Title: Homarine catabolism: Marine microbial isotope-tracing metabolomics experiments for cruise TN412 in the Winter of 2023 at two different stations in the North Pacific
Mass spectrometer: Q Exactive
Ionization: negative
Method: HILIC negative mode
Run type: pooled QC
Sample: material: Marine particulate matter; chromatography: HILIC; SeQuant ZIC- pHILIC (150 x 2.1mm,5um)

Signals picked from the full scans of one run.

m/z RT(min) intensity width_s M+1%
150.860 10.70 2.1e4 8 -
137.891 10.71 2.4e4 22 -
107.035 10.73 1.9e5 5 -
109.040 10.73 1.5e5 5 -
132.056 10.73 1.3e5 17 -
65.013 10.73 1.2e5 5 -
92.024 10.73 1.1e5 5 -
91.029 10.73 9.7e4 4 -
159.067 10.73 8.5e4 6 -
68.013 10.73 6.2e4 17 -
175.062 10.73 5.1e4 15 -
187.061 10.73 4.9e4 7 -
173.046 10.73 2.2e4 11 -
238.127 10.73 1.4e4 10 -
268.914 10.75 4.1e4 43 -
61.004 10.75 3.1e4 7 -
86.024 10.75 2.8e4 20 -
377.086 10.76 2.4e4 14 -
227.044 10.76 1.8e4 7 -
61.005 10.78 4.1e4 13 -
290.073 10.78 2.8e4 7 -
214.081 10.79 7.3e4 24 -
61.037 10.79 2.3e4 12 -
99.925 10.79 2.0e4 39 -
109.040 10.81 1.5e5 8 -
92.024 10.81 1.1e5 8 -
136.051 10.81 9.4e4 8 -
82.040 10.81 6.0e4 13 -
291.067 10.81 5.8e4 12 -
61.036 10.81 5.1e4 22 -
95.024 10.81 4.8e4 8 -
81.045 10.81 3.5e4 8 -
123.055 10.81 3.1e4 13 -
148.112 10.81 2.2e4 18 -
253.093 10.82 2.8e4 8 -
252.942 10.82 1.4e4 8 -
289.070 10.84 1.8e5 11 -
219.045 10.84 8.0e4 17 -
164.839 10.84 2.6e4 9 -
61.027 10.86 2.9e4 14 -
